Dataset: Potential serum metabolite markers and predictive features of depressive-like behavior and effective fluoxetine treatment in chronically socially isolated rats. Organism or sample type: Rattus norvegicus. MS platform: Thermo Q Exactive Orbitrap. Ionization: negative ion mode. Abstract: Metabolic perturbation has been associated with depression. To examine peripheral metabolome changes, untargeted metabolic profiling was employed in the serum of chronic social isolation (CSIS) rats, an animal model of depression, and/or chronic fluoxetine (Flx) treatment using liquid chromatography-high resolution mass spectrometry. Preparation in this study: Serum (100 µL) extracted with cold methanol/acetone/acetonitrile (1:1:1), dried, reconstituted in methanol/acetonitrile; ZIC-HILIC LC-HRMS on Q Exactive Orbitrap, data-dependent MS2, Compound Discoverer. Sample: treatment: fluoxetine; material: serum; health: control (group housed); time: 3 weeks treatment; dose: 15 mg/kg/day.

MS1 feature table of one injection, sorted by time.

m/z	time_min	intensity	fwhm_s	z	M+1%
99.927	12.64	8.0e3	70	-	-
128.037	12.69	4.1e5	17	1	5
422.127	12.69	5.3e4	10	-	-
167.047	12.69	9.5e3	36	-	-
175.073	12.75	2.8e5	13	-	-
133.015	12.75	2.7e5	13	-	-
91.029	12.75	2.5e5	40	-	-
237.084	12.75	2.2e5	13	-	-
175.087	12.75	2.1e5	13	-	-
157.063	12.75	1.6e5	13	-	-
147.031	12.75	1.4e5	13	-	-
210.065	12.75	1.1e5	13	-	-
233.078	12.75	9.8e4	13	-	-
320.018	12.75	9.7e4	10	-	-
114.057	12.75	7.7e4	13	-	-
221.013	12.75	6.9e4	20	-	-
264.120	12.75	6.1e4	10	-	-
232.047	12.75	4.3e4	17	-	-
144.031	12.75	3.5e4	33	-	-
212.063	12.75	3.4e4	13	-	-
361.023	12.75	3.2e4	17	-	-
126.021	12.75	2.9e4	179	-	-
148.992	12.75	2.4e4	20	-	-
243.968	12.75	2.3e4	142	-	-
232.932	12.75	1.6e4	17	-	-
128.054	12.75	1.3e4	63	-	-
178.045	12.75	1.0e4	23	-	-
123.029	12.75	8.9e3	261	-	-
75.009	12.80	3.8e5	23	-	-
101.025	12.80	3.3e5	63	-	-
270.065	12.80	7.3e4	10	-	-
89.047	12.80	7.1e4	33	-	-
310.063	12.80	7.0e4	17	-	-
259.066	12.80	5.6e4	17	-	-
152.003	12.80	5.1e4	13	-	-
286.102	12.80	3.7e4	17	-	-
187.043	12.80	3.2e4	20	-	-
73.030	12.80	2.8e4	212	-	-
284.125	12.80	2.4e4	17	-	-
77.016	12.80	1.4e4	36	-	-
293.099	12.80	1.1e4	26	-	-
157.038	12.80	9.6e3	46	-	-
286.060	12.86	2.0e5	23	1	9
378.051	12.86	2.6e4	17	-	-
250.093	12.86	2.6e4	13	-	-
267.072	12.86	1.7e4	60	-	-
245.053	12.86	7.8e3	96	-	-
132.869	12.91	3.7e5	13	-	-
269.088	12.91	2.1e5	93	-	-
832.875	12.91	3.4e4	23	2	93
164.999	12.91	1.5e4	17	-	-
530.255	12.91	1.2e4	20	-	-
124.016	12.91	1.1e4	93	-	-
186.924	12.91	8.4e3	23	-	-
97.013	12.97	3.2e5	13	-	-
268.086	12.97	1.7e5	13	-	-
632.204	12.97	1.5e5	23	1	27
235.926	12.97	4.3e4	36	-	-
155.047	12.97	2.0e4	116	-	-
700.192	12.97	1.7e4	17	-	-
121.006	12.97	1.4e4	142	-	-
175.006	12.97	1.3e4	172	-	-
162.021	12.97	1.2e4	50	-	-
165.057	12.97	1.1e4	139	-	-
259.093	12.97	1.1e4	13	-	-
401.215	13.02	3.3e5	17	1	17
252.066	13.02	2.1e5	13	-	-
303.131	13.02	1.9e5	13	1	11
296.086	13.02	1.4e5	13	-	-
118.905	13.02	1.2e5	73	-	-
282.036	13.02	9.2e4	13	-	-
549.167	13.02	8.1e4	13	-	-
178.073	13.02	4.5e4	13	-	-
256.094	13.02	2.4e4	10	-	-
112.984	13.02	2.1e4	67	-	-
171.948	13.02	2.0e4	96	-	-
595.279	13.02	1.3e4	13	-	-
191.995	13.02	9.3e3	57	-	-
136.053	13.02	8.8e3	20	-	-
221.031	13.02	8.4e3	60	-	-
75.009	13.08	4.2e5	57	-	-
233.078	13.08	2.9e5	13	1	9
73.971	13.08	1.1e5	20	-	-
89.002	13.08	5.3e4	33	-	-
172.959	13.08	4.8e4	67	-	-
220.008	13.08	3.9e4	67	-	-
364.074	13.08	3.4e4	13	-	-
255.060	13.08	3.4e4	10	-	-
266.088	13.08	3.0e4	30	-	-
135.972	13.08	2.9e4	109	-	-
529.755	13.08	2.4e4	27	-	-
280.028	13.08	2.2e4	53	-	-
293.049	13.08	1.3e4	63	-	-
306.999	13.08	1.2e4	53	-	-
250.018	13.08	1.0e4	77	-	-
129.057	13.13	3.4e5	66	-	-
71.014	13.13	1.1e5	50	-	-
140.987	13.13	6.0e4	149	-	-
216.099	13.13	5.7e4	17	-	-
140.036	13.13	2.3e4	179	-	-
180.880	13.13	1.2e4	83	-	-
129.938	13.13	1.1e4	66	-	-
197.023	13.13	9.2e3	57	-	-
85.005	13.13	9.1e3	67	-	-
103.041	13.19	4.5e5	50	-	-
132.869	13.19	4.5e5	53	-	-
174.003	13.19	3.9e5	67	-	-
86.000	13.19	2.3e5	47	-	-
116.908	13.19	1.3e5	70	-	-
131.047	13.19	1.2e5	13	-	-
83.025	13.19	8.8e4	647	-	-
215.033	13.19	6.1e4	63	-	-
248.961	13.19	4.4e4	67	-	-
189.053	13.19	3.1e4	13	-	-
236.078	13.19	2.9e4	17	-	-
111.010	13.19	1.4e4	123	-	-
265.104	13.19	1.3e4	13	-	-
312.130	13.19	1.2e4	37	-	-
282.094	13.19	1.2e4	13	-	-
180.924	13.19	1.2e4	106	-	-
77.015	13.19	9.6e3	13	-	-
238.932	13.19	8.9e3	53	-	-
146.967	13.24	2.8e5	60	-	-
645.803	13.24	4.1e4	17	2	48
316.948	13.24	3.0e4	47	-	-
292.987	13.24	2.8e4	20	-	-
360.974	13.24	2.2e4	47	-	-
309.130	13.24	2.0e4	13	-	-
145.943	13.24	1.8e4	70	-	-
69.009	13.24	1.6e4	109	-	-
384.935	13.24	1.4e4	40	-	-
94.926	13.24	1.3e4	57	-	-
126.906	13.24	1.2e4	83	-	-
140.011	13.24	1.0e4	139	-	-
452.923	13.24	8.4e3	99	-	-
202.084	13.30	5.0e4	13	-	-
262.989	13.30	3.4e4	80	-	-
362.875	13.30	2.6e4	37	-	-
336.141	13.30	2.3e4	20	-	-
258.075	13.30	9.0e3	27	-	-
126.937	13.35	3.1e5	63	-	-
275.032	13.35	3.1e5	13	-	-
91.029	13.35	2.3e5	30	-	-
314.019	13.35	1.3e5	17	-	-
124.009	13.35	1.0e5	13	-	-
89.003	13.35	6.8e4	70	-	-
296.008	13.35	6.6e4	13	-	-
343.019	13.35	6.5e4	13	-	-
129.021	13.35	3.0e4	23	-	-
259.013	13.35	2.5e4	13	-	-
217.030	13.35	2.4e4	63	-	-
217.083	13.35	1.4e4	40	-	-
308.996	13.35	9.9e3	60	-	-
135.031	13.41	3.9e5	47	-	-
696.327	13.41	2.2e5	17	2	75
239.035	13.41	1.4e5	13	-	-
286.177	13.41	3.3e4	20	-	-
89.043	13.41	1.6e4	23	-	-
235.954	13.41	1.2e4	30	-	-
208.935	13.41	1.1e4	57	-	-
666.321	13.47	7.7e4	17	2	54
260.089	13.47	3.2e4	13	-	-
147.042	13.47	2.6e4	10	-	-
241.131	13.47	1.3e4	13	-	-
591.270	13.47	1.3e4	20	-	-
77.015	13.47	1.1e4	24	-	-
232.925	13.47	9.0e3	43	-	-
580.279	13.52	2.7e5	24	2	54
648.200	13.52	1.1e5	23	1	25
89.034	13.52	5.4e4	20	-	-
188.987	13.52	2.6e4	17	-	-
142.983	13.52	9.5e3	37	-	-
63.993	13.52	8.4e3	43	-	-
129.057	13.58	3.1e5	13	-	-
641.794	13.58	4.3e4	17	-	-
219.063	13.58	1.8e4	13	-	-
213.911	13.58	1.3e4	43	-	-
652.785	13.58	1.2e4	17	-	-
342.957	13.58	1.0e4	60	-	-
89.048	13.63	4.8e4	37	-	-
119.948	13.63	4.4e4	50	-	-
307.114	13.63	3.8e4	13	-	-
724.838	13.63	2.0e4	23	2	61
121.945	13.63	1.6e4	53	-	-
187.009	13.63	1.6e4	106	-	-
394.891	13.63	1.2e4	27	-	-
171.987	13.63	9.0e3	60	-	-
188.057	13.63	8.8e3	99	-	-
775.362	13.69	4.2e5	13	2	83
75.009	13.69	3.5e5	20	-	-
146.940	13.69	2.4e5	93	-	-
242.052	13.69	4.7e4	63	-	-
110.987	13.69	3.3e4	43	-	-
129.021	13.69	2.9e4	17	-	-
326.903	13.69	2.6e4	23	-	-
786.352	13.69	2.4e4	13	-	-
244.094	13.69	1.7e4	13	-	-
240.911	13.69	1.7e4	23	-	-
211.914	13.69	1.6e4	60	-	-
148.981	13.69	1.6e4	63	-	-
272.162	13.69	1.2e4	20	-	-
337.013	13.69	9.9e3	37	-	-
170.945	13.69	8.7e3	40	-	-
258.038	13.74	9.8e4	13	-	-
162.840	13.74	4.0e4	20	-	-
160.843	13.74	3.9e4	23	-	-
178.921	13.74	3.2e4	27	-	-
171.007	13.74	2.3e4	26	-	-
197.964	13.74	1.6e4	60	-	-
172.869	13.74	1.2e4	20	-	-
128.879	13.74	9.1e3	43	-	-
302.942	13.74	8.6e3	17	-	-
164.892	13.74	8.3e3	63	-	-
152.036	13.74	7.8e3	86	-	-
161.058	13.80	6.5e4	13	-	-
180.079	13.80	2.7e4	13	-	-
170.872	13.80	1.6e4	50	-	-
540.330	13.80	1.3e4	126	-	-
333.059	13.85	1.5e5	13	-	-
71.014	13.85	1.0e5	33	-	-
89.016	13.85	4.5e4	43	-	-
185.013	13.85	2.7e4	146	-	-
94.005	13.85	1.3e4	218	-	-
101.025	13.91	2.8e5	46	-	-
438.076	13.91	3.8e4	23	-	-
247.044	13.91	2.3e4	30	-	-
259.105	13.91	1.7e4	10	-	-
78.959	13.91	1.7e4	36	-	-
118.060	13.91	8.6e3	113	-	-
129.057	13.96	3.2e5	53	-	-
146.940	13.96	2.6e5	30	-	-
370.088	13.96	2.4e5	16	1	10
155.875	13.96	2.1e5	70	-	-
559.204	13.96	1.8e5	13	-	-
346.127	13.96	1.2e5	16	-	-
157.873	13.96	1.1e5	66	-	-
356.099	13.96	8.2e4	13	-	-
89.017	13.96	6.2e4	16	-	-
292.072	13.96	5.8e4	16	-	-
627.191	13.96	5.3e4	13	-	-
319.091	13.96	3.9e4	16	-	-
168.044	13.96	3.5e4	13	-	-
75.527	13.96	3.0e4	13	-	-
159.871	13.96	3.0e4	59	-	-
163.909	13.96	2.9e4	26	-	-
152.997	13.96	2.5e4	13	-	-
448.031	13.96	2.3e4	13	-	-
695.179	13.96	2.1e4	13	-	-
204.049	13.96	2.1e4	23	-	-
294.069	13.96	2.0e4	16	-	-
402.025	13.96	2.0e4	13	-	-
414.115	13.96	1.9e4	20	-	-
165.907	13.96	1.6e4	23	-	-
186.924	13.96	1.5e4	20	-	-
199.023	13.96	1.1e4	39	-	-
178.045	13.96	7.9e3	80	-	-
482.102	14.02	1.2e4	23	-	-
266.088	14.02	1.2e4	33	-	-
661.304	14.02	1.2e4	20	2	93
360.059	14.02	1.1e4	23	-	-
240.947	14.02	9.9e3	86	-	-
232.094	14.07	2.0e4	30	-	-
158.016	14.07	1.6e4	103	-	-
153.032	14.07	1.0e4	251	-	-
186.046	14.07	7.9e3	76	-	-
75.009	14.13	3.4e5	40	-	-
191.068	14.13	2.4e4	10	-	-
89.002	14.18	6.3e4	46	-	-
191.929	14.18	1.4e4	215	-	-
280.029	14.18	8.4e3	26	-	-
160.023	14.18	8.4e3	93	-	-
237.055	14.24	1.2e5	16	-	-
235.926	14.24	6.7e4	46	-	-
124.009	14.24	5.0e4	50	-	-
195.993	14.24	3.9e4	43	-	-
711.829	14.24	2.9e4	23	2	82
152.003	14.24	1.9e4	43	-	-
292.987	14.24	1.7e4	43	-	-
259.037	14.24	1.5e4	13	-	-
324.924	14.24	1.4e4	46	-	-
394.891	14.24	1.2e4	43	-	-
360.974	14.24	1.2e4	30	-	-
340.960	14.24	9.8e3	99	-	-
337.013	14.24	9.6e3	20	-	-
233.930	14.24	8.7e3	56	-	-
177.013	14.24	8.4e3	50	-	-
121.072	14.24	8.2e3	33	-	-
68.014	14.24	7.8e3	63	-	-
134.866	14.29	3.9e5	133	-	-
86.000	14.29	1.8e5	23	-	-
118.905	14.29	1.6e5	76	-	-
89.003	14.29	6.2e4	20	-	-
89.034	14.29	5.2e4	26	-	-
178.881	14.29	3.0e4	133	-	-
262.989	14.29	2.2e4	26	-	-
123.063	14.29	9.4e3	106	-	-
150.057	14.29	8.4e3	23	-	-
146.026	14.29	8.3e3	66	-	-
148.971	14.29	7.9e3	20	-	-
126.937	14.35	3.6e5	43	-	-
101.025	14.35	2.7e5	17	-	-
138.861	14.35	2.9e4	66	-	-
197.964	14.35	1.9e4	93	-	-
711.220	14.35	1.7e4	30	-	-
238.932	14.35	1.0e4	26	-	-
269.025	14.35	9.1e3	33	-	-
227.115	14.40	2.2e5	17	-	-
136.864	14.40	1.6e5	195	-	-
73.971	14.40	1.1e5	109	-	-
146.984	14.40	5.2e4	106	-	-
129.021	14.40	3.2e4	69	-	-
217.975	14.40	9.6e3	33	-	-
116.908	14.46	1.7e5	86	-	-
118.905	14.46	1.7e5	73	-	-
215.033	14.46	6.6e4	116	1	9
294.113	14.46	4.8e4	13	-	-
80.975	14.46	1.9e4	462	-	-
293.049	14.46	9.9e3	53	-	-
146.967	14.51	4.2e5	99	-	-
242.052	14.51	4.9e4	119	-	-
469.781	14.51	1.4e4	20	-	-
77.016	14.51	1.2e4	30	-	-
256.937	14.51	1.0e4	63	-	-
75.009	14.57	2.9e5	30	-	-
221.974	14.57	2.3e4	23	-	-
121.914	14.57	9.3e3	102	-	-
89.047	14.62	7.0e4	43	-	-
89.016	14.62	4.0e4	76	-	-
224.078	14.68	1.2e5	17	-	-
214.049	14.68	6.2e4	13	-	-
268.104	14.68	5.1e4	13	-	-
131.084	14.68	2.3e4	13	-	-
216.046	14.68	2.3e4	13	-	-
241.068	14.68	1.6e4	13	-	-
280.097	14.68	1.4e4	13	-	-
199.979	14.68	1.1e4	13	-	-
715.338	14.68	9.7e3	17	-	-
164.892	14.68	9.7e3	132	-	-
160.955	14.68	7.8e3	46	-	-
178.844	14.68	7.8e3	33	-	-
458.237	14.74	4.1e4	13	-	-
270.992	14.74	3.6e4	69	1	17
112.991	14.74	1.6e4	46	-	-
112.984	14.74	1.4e4	43	-	-
194.104	14.74	1.2e4	149	-	-
129.057	14.79	3.3e5	46	-	-
89.015	14.79	2.8e4	30	-	-
315.018	14.79	1.9e4	66	-	-
228.964	14.79	1.1e4	40	-	-
182.897	14.79	1.0e4	96	-	-
362.941	14.79	9.7e3	53	-	-
101.025	14.85	2.6e5	50	-	-
91.029	14.85	2.3e5	63	-	-
130.985	14.85	2.2e5	63	-	-
203.005	14.85	8.8e4	69	-	-
89.003	14.85	6.6e4	40	-	-
126.882	14.85	5.2e4	82	-	-
258.146	14.85	3.8e4	17	-	-
129.006	14.85	2.2e4	43	-	-
148.951	14.85	1.9e4	63	-	-
171.948	14.85	1.8e4	168	-	-
175.970	14.85	1.5e4	36	-	-
302.929	14.85	1.1e4	79	-	-
452.923	14.85	9.7e3	23	-	-
163.841	14.85	8.0e3	17	-	-
274.956	14.85	7.9e3	43	-	-
201.136	14.90	3.2e5	13	1	8
159.980	14.90	1.9e5	73	1	16
226.966	14.90	5.8e4	59	-	-
172.995	14.90	3.5e4	56	-	-
132.982	14.90	3.3e4	59	-	-
128.879	14.90	3.1e4	43	-	-
272.959	14.90	3.0e4	40	-	-
213.911	14.90	1.7e4	106	-	-
294.953	14.90	1.7e4	66	-	-
197.023	14.90	1.5e4	99	-	-
208.961	14.90	1.4e4	40	-	-
269.123	14.90	1.2e4	20	-	-
192.933	14.90	1.1e4	133	-	-
141.869	14.90	1.0e4	37	-	-
207.919	14.90	9.7e3	69	-	-
383.006	14.90	9.7e3	69	-	-
185.846	14.90	8.5e3	26	-	-
172.869	14.96	3.2e4	33	-	-
338.979	14.96	1.6e4	73	-	-
117.930	14.96	1.5e4	303	-	-
158.001	14.96	8.3e3	59	-	-
112.939	15.01	1.1e5	13	-	-
131.986	15.01	2.9e4	66	-	-
180.900	15.01	2.2e4	119	-	-
304.909	15.01	2.0e4	69	-	-
205.003	15.01	1.5e4	73	-	-
169.905	15.01	1.4e4	10	-	-
114.935	15.01	1.1e4	46	-	-
161.877	15.01	1.0e4	30	-	-
270.980	15.01	8.2e3	33	-	-
75.009	15.12	3.1e5	16	-	-
73.971	15.12	9.7e4	16	-	-
195.089	15.12	3.9e4	16	-	-
274.141	15.18	5.5e4	16	-	-
